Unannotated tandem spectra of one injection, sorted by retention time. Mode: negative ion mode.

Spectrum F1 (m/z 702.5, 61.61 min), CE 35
very strong: 267.2 | strong: 255.3 | medium: 268.2	452.2 | weak: 256.2	306.0	453.3	464.2	599.4	683.6

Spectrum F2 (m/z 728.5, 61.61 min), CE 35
very strong: 267.1 | strong: 281.2 | medium: 268.2	282.2	478.2	659.2	660.3	710.0 | weak: 295.3	464.2	479.2	565.2	581.3	592.5	667.2	680.8	682.0

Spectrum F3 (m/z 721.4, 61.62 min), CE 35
very strong: 675.0 | medium: 676.0 | weak: 397.1

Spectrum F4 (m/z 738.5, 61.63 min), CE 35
very strong: 279.2 | medium: 280.3	476.1	705.2 | weak: 458.2	477.2	676.5	706.3

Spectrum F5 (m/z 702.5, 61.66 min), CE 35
very strong: 267.2 | strong: 255.2 | medium: 256.3	268.2	452.1 | weak: 464.2

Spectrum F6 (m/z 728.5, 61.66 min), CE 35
very strong: 267.2 | strong: 281.2 | medium: 268.3	282.3	464.2	478.3	659.3	660.2	710.2 | weak: 295.3	479.3	581.3	592.2	661.3	667.2	668.1	681.9

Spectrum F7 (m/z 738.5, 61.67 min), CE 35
very strong: 279.3 | medium: 280.3	476.1	705.4 | weak: 458.3	477.1	691.5	718.5	719.3

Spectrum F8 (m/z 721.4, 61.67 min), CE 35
very strong: 675.1 | medium: 676.2 | weak: 397.2	478.2	578.1	579.1	651.3	652.0	653.5	673.5	703.7

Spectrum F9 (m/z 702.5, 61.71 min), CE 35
very strong: 267.1 | strong: 255.2 | medium: 256.2	268.2	452.2 | weak: 453.2	654.9

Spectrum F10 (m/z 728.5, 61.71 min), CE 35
very strong: 267.2 | strong: 281.2 | medium: 268.3	282.2	478.2	659.3	660.2	710.0 | weak: 479.2	625.6	661.2	667.1	667.9

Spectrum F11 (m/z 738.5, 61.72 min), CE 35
very strong: 279.1 | medium: 280.3	476.1 | weak: 691.3	705.2	718.2

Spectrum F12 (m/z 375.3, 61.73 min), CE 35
very strong: 329.0	329.9	330.9 | strong: 290.9	316.9	331.7	358.0 | medium: 190.0	290.1	305.9	308.6	309.9	313.3	315.6	342.2	356.1	359.0	375.2

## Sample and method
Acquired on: Thermo Scientific LTQ FT
